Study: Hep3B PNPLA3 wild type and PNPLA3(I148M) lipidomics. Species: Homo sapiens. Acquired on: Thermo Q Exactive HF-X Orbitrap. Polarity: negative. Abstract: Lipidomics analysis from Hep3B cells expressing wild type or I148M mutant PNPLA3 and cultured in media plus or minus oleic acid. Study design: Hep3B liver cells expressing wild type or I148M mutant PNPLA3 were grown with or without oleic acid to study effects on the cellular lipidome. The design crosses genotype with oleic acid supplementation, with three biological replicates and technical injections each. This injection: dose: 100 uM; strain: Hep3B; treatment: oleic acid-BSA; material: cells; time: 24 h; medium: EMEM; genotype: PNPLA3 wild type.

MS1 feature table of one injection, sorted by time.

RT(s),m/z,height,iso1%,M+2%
429,520.9100,1.2e5,-,-
429,378.9183,1.2e5,-,-
429,473.2825,9.9e4,29,-
429,514.8929,9.1e4,-,-
429,773.6412,5.1e4,72,-
429,355.2857,3.8e4,-,-
430,452.9225,8.4e4,-,-
430,304.9138,5.8e4,-,-
436,789.4722,3.9e4,-,-
436,593.4060,1.1e5,36,-
436,661.3942,4.0e4,46,-
441,691.5037,5.6e4,53,-
444,1045.0661,5.6e4,-,-
445,765.4717,1.4e5,51,-
445,773.6419,4.6e4,-,-
448,857.5719,4.5e4,-,-
448,790.6322,4.1e4,-,-
449,933.4902,2.8e5,63,16
449,811.5822,1.7e5,-,-
449,1001.4778,1.3e5,50,-
449,840.6216,9.0e4,-,-
449,368.9612,8.6e4,-,-
449,738.5826,6.1e4,-,-
449,995.4599,4.5e4,86,-
449,265.1480,4.0e4,-,-
449,766.5242,3.9e4,63,-
450,841.6275,1.2e5,45,-
450,219.8782,8.4e4,-,-
450,214.4881,7.3e4,-,-
450,210.9686,5.9e4,-,-
450,767.4865,5.9e4,-,-
450,862.5951,5.1e4,-,-
450,227.9815,4.7e4,-,-
451,1069.4636,8.2e4,58,-
451,1137.4504,4.6e4,-,-
451,1063.4464,4.1e4,-,-
453,429.3371,4.9e4,-,-
456,562.3877,3.1e5,29,7
456,717.5194,2.0e5,40,12
456,650.4403,1.2e5,31,-
462,859.4758,4.9e4,78,-
465,536.3721,1.7e5,29,-
470,741.4718,4.6e4,-,-
470,717.4720,1.5e5,39,11
471,750.4837,6.7e4,-,-
474,885.4909,6.7e4,39,-
474,214.4897,4.5e4,-,-
477,844.5228,9.5e4,-,-
479,767.4877,1.3e5,54,-
488,705.5193,1.3e5,47,10
489,743.4875,2.5e5,42,11
490,901.5462,4.0e4,46,-
493,837.5295,6.9e4,47,-
493,866.5560,4.2e4,-,-
493,229.9055,4.1e4,-,-
494,829.4883,6.6e4,40,-
495,805.5033,3.6e5,47,16
495,720.4827,6.0e4,53,-
497,228.9054,3.8e5,-,-
497,820.5211,8.6e4,-,-
497,842.5559,8.2e4,45,-
502,929.4781,4.2e4,47,-
502,754.5028,4.1e4,57,-
503,861.4909,5.8e4,57,-
504,690.4510,9.1e4,-,-
504,868.5703,6.0e4,43,-
504,735.5306,4.9e4,46,-
505,381.3374,3.5e5,28,-
505,855.5032,2.0e5,-,-
505,763.5610,9.9e4,46,-
505,691.4555,8.4e4,42,-
505,820.5712,7.5e4,56,-
505,1082.6485,4.1e4,-,-
506,1269.7324,7.1e4,83,42
508,780.5191,7.8e4,42,-
510,520.3771,1.6e5,31,-
510,731.5348,8.3e4,-,-
510,212.9644,5.2e4,-,-
510,804.5188,5.0e4,-,-
511,731.4885,6.9e4,51,-
511,831.5188,6.4e4,45,-
513,856.5070,1.1e5,26,-
513,764.4988,1.1e5,39,-
513,678.4508,4.8e4,-,-
514,1040.6379,1.6e5,62,23
514,920.5955,1.0e5,60,-
514,355.3218,4.3e4,-,-
514,492.3825,4.1e4,-,-
515,732.5387,3.9e4,-,-
516,761.5455,2.8e5,48,-
518,708.4609,1.5e5,45,-
519,805.4877,1.9e5,46,-
521,329.0325,1.7e5,-,-
521,1370.7788,7.6e4,75,36
522,901.5445,5.6e4,60,-
523,743.4867,2.1e5,-,-
523,730.4668,5.6e4,-,-
523,693.4716,4.7e4,-,-
523,467.4469,4.0e4,-,-
524,212.9104,2.3e5,-,-
524,522.3932,7.5e4,-,-
524,692.5583,3.9e4,57,-
525,717.4719,1.4e5,-,-
525,666.4504,1.1e5,-,-
525,348.9540,6.6e4,-,-
525,297.0588,4.9e4,-,-
525,767.4867,4.3e4,-,-
525,401.0825,4.1e4,-,-
525,232.9863,1.7e5,-,-
525,594.4349,5.3e4,-,-
525,202.9284,4.6e4,-,-
526,248.9726,2.0e5,-,-
526,861.4905,7.6e4,-,-
526,842.5556,7.5e4,-,-
527,1167.6999,2.4e5,58,-
527,719.5760,9.7e4,-,-
527,667.4532,5.4e4,-,-
527,218.8775,5.0e4,-,-
528,359.0708,5.6e4,-,-
529,610.4454,1.4e5,40,-
529,816.5644,1.2e5,-,-
529,825.5374,7.9e4,-,-
529,207.0882,6.5e4,-,-
530,757.5025,7.3e4,-,-
530,748.6202,5.5e4,-,-
531,718.5743,1.8e5,-,-
531,216.8792,7.3e4,-,-
531,807.5181,6.9e4,-,-
531,891.5200,6.8e4,-,-
531,595.3250,6.6e4,-,-
531,1153.4351,6.2e4,-,-
531,846.5351,5.0e4,-,-
532,212.9787,3.6e5,-,-
532,839.6187,1.8e5,83,-
532,294.9502,1.3e5,-,-
532,337.3110,8.6e4,-,-
532,344.9788,7.3e4,-,-
533,407.1685,1.3e5,-,-
533,221.8784,6.6e4,-,-
534,749.6022,3.5e5,50,-
534,815.5614,2.4e5,-,-
534,950.4784,1.1e5,-,-
534,264.9342,8.2e4,-,-
534,904.6004,3.2e5,52,-
534,795.6354,2.4e5,-,-
534,743.4866,1.8e5,-,-
534,812.5856,1.7e5,-,-
534,819.0998,1.5e5,-,-
534,236.1050,1.1e5,-,-
534,773.6425,8.4e4,-,-
534,271.2280,6.6e4,-,-
534,229.1442,5.8e4,-,-
535,681.6146,3.3e5,61,-
535,473.2822,2.8e5,29,-
535,214.4890,2.0e5,-,-
535,841.6270,2.0e5,-,-
535,829.5916,2.0e5,-,-
535,727.5996,1.7e5,54,-
535,1494.0544,1.6e5,-,-
535,455.4103,1.1e5,-,-
535,737.5804,9.6e4,-,-
535,233.9302,8.7e4,-,-
536,763.6039,3.6e5,30,-
536,949.4735,3.0e5,-,-
536,812.7250,2.5e5,-,-
536,1023.4795,2.5e5,57,-
536,743.5943,2.3e5,69,-
536,1017.4629,2.2e5,-,-
536,826.3977,2.0e5,-,-
536,481.3325,1.9e5,-,-
536,827.4150,1.7e5,-,-
536,895.5492,1.6e5,74,-
536,425.4002,1.5e5,-,-
536,204.8792,1.3e5,-,-
536,1662.0246,1.2e5,90,-
536,794.5525,1.2e5,-,-
536,813.7139,1.2e5,-,-
536,1085.4502,1.1e5,97,-
536,204.8847,1.0e5,-,-
536,933.5000,1.0e5,-,-
536,411.3843,9.7e4,-,-
536,302.8278,9.6e4,-,-
536,224.8798,8.4e4,-,-
536,205.1352,7.8e4,-,-
537,811.5825,2.9e5,-,-
537,552.4630,2.8e5,-,-
537,214.4929,2.5e5,-,-
537,903.4792,1.3e5,67,-
537,736.5852,1.1e5,-,-
537,467.4468,1.0e5,-,-
537,1520.1292,9.8e4,-,-
537,715.6125,8.9e4,-,-
537,297.1618,8.0e4,-,-
537,205.1306,7.9e4,-,-
538,659.5124,3.9e5,58,-
538,796.5882,1.8e5,-,-
538,1495.0556,1.2e5,-,-
538,830.5946,1.1e5,-,-
538,236.9298,7.9e4,-,-
539,1091.4672,1.5e5,-,-
